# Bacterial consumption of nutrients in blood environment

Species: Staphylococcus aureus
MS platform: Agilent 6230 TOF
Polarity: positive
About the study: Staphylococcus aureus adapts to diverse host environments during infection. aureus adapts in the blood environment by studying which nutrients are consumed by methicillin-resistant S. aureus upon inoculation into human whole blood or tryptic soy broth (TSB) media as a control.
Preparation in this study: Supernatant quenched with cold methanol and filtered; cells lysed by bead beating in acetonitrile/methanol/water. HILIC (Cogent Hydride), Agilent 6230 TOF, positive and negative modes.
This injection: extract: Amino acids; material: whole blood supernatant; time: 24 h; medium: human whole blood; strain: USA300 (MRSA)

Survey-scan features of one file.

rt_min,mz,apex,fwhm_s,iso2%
1.56,229.105,8.4e4,4,-
1.56,217.089,8.2e4,11,-
1.56,186.054,5.6e4,10,-
1.56,202.219,5.6e4,8,-
1.56,200.072,5.3e4,10,-
1.56,272.262,4.9e4,10,-
1.56,358.984,4.3e4,16,66
1.58,157.028,1.4e6,11,-
1.58,98.984,9.6e5,11,-
1.58,144.983,3.8e5,9,45
1.58,198.055,2.2e5,11,-
1.58,129.102,2.0e5,13,-
1.58,415.046,1.4e5,16,60
1.58,159.044,1.2e5,11,-
1.58,203.074,6.5e4,9,-
1.58,131.962,5.5e4,9,-
1.59,132.099,5.5e4,30,-
1.63,114.091,1.7e6,6,-
1.63,172.135,4.8e5,6,-
1.63,155.119,3.1e5,6,-
1.63,383.150,1.8e5,29,-
1.63,227.178,1.7e5,4,-
1.63,197.131,1.4e5,7,-
1.63,74.060,6.6e4,11,-
1.64,104.070,3.4e5,7,-
1.64,87.056,8.4e4,7,-
1.64,228.135,4.4e4,6,-
1.66,195.091,1.5e5,6,-
1.66,106.090,8.9e4,37,-
1.66,132.136,6.9e4,9,-
1.68,74.096,2.1e6,11,-
1.68,101.073,8.0e5,37,-
1.68,115.120,1.6e5,12,-
1.68,189.089,8.0e4,6,-
1.68,171.045,4.5e4,6,-
1.69,153.041,5.5e4,7,-
1.71,169.036,9.3e4,10,-
1.71,227.099,6.3e4,6,-
1.73,249.093,9.5e4,8,-
1.73,109.075,6.4e4,5,-
1.73,456.218,4.7e4,21,-
1.73,245.150,4.4e4,4,-
1.74,231.135,2.2e5,6,-
1.74,378.194,4.7e4,15,-
1.79,61.038,1.2e7,12,-
1.79,119.079,8.6e6,11,-
1.79,102.064,2.4e6,11,-
1.79,107.079,1.2e5,10,-
1.79,135.074,6.7e4,22,-
1.81,61.032,1.2e7,6,-
1.81,228.125,4.1e4,11,-
1.84,189.086,6.0e4,8,-
1.86,122.091,9.2e4,8,-
1.89,395.081,4.0e4,10,-
1.91,60.044,2.0e6,5,-
1.91,59.053,1.9e6,16,-
1.91,117.092,1.1e6,5,-
1.91,118.086,9.2e5,5,-
1.91,157.026,7.1e5,5,-
1.91,98.982,4.8e5,5,-
1.91,353.122,1.6e5,10,20
1.91,84.079,7.6e4,5,-
1.91,179.097,5.0e4,49,-
1.91,133.094,4.8e4,10,-
1.91,140.010,4.7e4,5,-
1.91,410.187,4.4e4,14,-
1.91,356.146,4.2e4,10,-
1.91,109.074,4.0e4,5,-
1.93,455.215,1.9e5,20,-
1.93,539.208,9.1e4,13,-
1.99,120.079,4.7e5,7,-
1.99,546.282,3.9e4,11,-
2.01,61.032,1.1e7,5,-
2.09,273.087,1.1e6,11,-
2.11,266.199,4.4e4,5,-
2.13,334.084,1.8e5,10,7
2.18,139.078,4.8e4,7,-
2.19,100.076,2.8e6,8,-
2.19,158.120,5.5e5,7,-
2.19,141.102,3.1e5,7,-
2.19,199.147,2.9e5,6,-
2.19,198.051,1.8e5,10,-
2.19,160.132,1.0e5,9,-
2.19,146.117,6.6e4,10,-
2.19,410.051,4.1e4,46,-
2.21,157.027,6.1e5,10,-
2.21,98.984,4.1e5,10,-
2.21,409.187,1.8e5,11,-
2.21,353.124,1.6e5,10,20
2.21,215.070,1.0e5,10,-
2.21,140.011,4.7e4,9,-
2.21,466.114,4.4e4,145,-
2.21,171.043,4.3e4,10,-
2.21,217.089,3.9e4,9,-
2.23,159.038,6.9e4,9,-
2.23,133.090,5.7e4,7,-
2.26,397.214,4.0e4,9,-
2.29,295.070,4.9e4,8,-
2.31,137.046,4.4e6,9,-
2.31,273.088,2.1e6,7,2
2.31,178.074,6.8e5,9,-
2.31,195.090,6.2e5,9,-
2.31,197.106,1.1e5,9,-
2.31,183.090,1.1e5,9,-
2.31,159.035,5.2e4,5,-
2.33,210.137,1.2e5,8,-
2.33,266.201,1.0e5,8,-
2.36,262.064,1.5e5,7,6
2.38,512.096,5.1e4,6,17
2.39,153.067,8.6e4,8,-
2.43,126.022,1.9e5,9,6
2.43,251.040,1.2e5,8,11
2.43,167.050,8.2e4,10,-
2.43,79.021,5.9e4,8,-
2.43,184.067,5.6e4,8,-
2.44,227.178,5.5e4,8,-
2.46,159.041,4.3e4,20,-
2.48,119.098,6.6e5,72,-
2.48,212.106,7.7e4,8,-
2.48,148.128,4.0e4,85,-
2.51,102.088,2.6e5,80,-
2.51,89.062,5.8e4,78,-
2.53,59.057,3.7e6,185,-
2.53,105.089,2.2e5,84,-
2.53,158.155,7.4e4,83,-
2.53,129.102,7.0e4,87,-
2.53,133.090,6.6e4,37,-
2.54,117.093,2.2e6,90,-
2.54,338.345,1.8e5,98,-
2.54,88.076,1.6e5,84,-
2.54,282.282,9.1e4,84,-
2.54,438.302,4.7e4,12,-
2.56,84.081,1.6e5,82,-
2.56,75.044,8.5e4,79,-
2.56,143.118,7.1e4,88,-
2.56,147.103,5.6e4,97,-
2.59,162.079,1.6e5,199,-
2.59,339.349,4.6e4,85,-
2.63,482.324,9.8e4,14,-
2.66,153.067,1.0e5,8,-
2.66,199.110,4.8e4,25,-
2.68,79.021,8.4e4,9,-
2.69,126.022,2.2e5,12,-
2.69,378.196,7.4e4,185,-
2.69,184.066,7.1e4,12,25
2.69,227.178,5.3e4,11,-
2.71,251.040,1.6e5,10,11
2.71,167.050,1.0e5,12,6
2.73,376.055,4.2e4,9,-
2.74,466.334,5.7e4,11,-
2.78,133.093,5.6e4,36,-
2.79,464.319,4.0e4,10,-
2.81,148.098,6.7e4,81,-
2.83,106.086,1.1e5,102,-
2.88,60.045,9.1e6,92,-
2.88,118.086,4.5e6,81,-
2.88,101.071,1.5e6,97,-
2.88,120.102,2.0e5,88,-
2.88,438.302,7.5e4,9,-
2.89,134.082,4.2e4,83,-
2.91,532.400,4.6e4,143,-
2.94,123.057,1.8e5,17,-
2.94,164.086,3.9e4,16,-
2.98,482.325,1.5e5,9,-
2.98,502.296,1.0e5,11,-
2.99,258.221,1.4e5,9,-
2.99,185.131,1.1e5,10,-
2.99,314.289,5.0e4,9,-
3.03,480.312,1.0e5,11,-
3.09,206.051,6.9e4,35,-
3.11,478.296,8.1e4,12,-
3.14,454.297,9.9e4,11,-
3.28,133.090,4.3e4,75,-
3.29,482.277,4.4e4,84,-
3.31,314.289,4.0e4,8,-
3.33,258.221,1.4e5,10,-
3.33,185.131,1.0e5,10,-
3.33,207.113,5.1e4,11,-
3.49,188.203,5.0e4,147,-
3.57,179.095,6.6e4,181,-
3.61,443.339,4.5e4,187,-
3.62,131.162,2.2e5,148,-
3.62,124.086,6.7e4,117,-
3.66,383.151,2.6e5,175,-
3.69,394.356,4.3e4,192,-
3.72,278.215,4.2e4,168,-
3.74,399.310,4.8e4,150,-
3.77,194.120,5.0e4,167,-
3.81,130.160,2.3e6,147,-
3.81,527.162,7.1e4,13,-
3.86,171.187,1.5e5,147,-
3.91,847.552,5.8e4,13,16
4.04,367.242,2.0e5,186,-
4.04,594.135,4.3e4,34,-
4.06,572.153,9.1e4,33,6
4.07,830.567,4.1e4,34,-
4.12,183.164,4.2e4,92,-
4.21,475.329,2.3e5,11,-
4.22,148.044,1.6e5,26,-
4.22,453.348,7.7e4,12,-
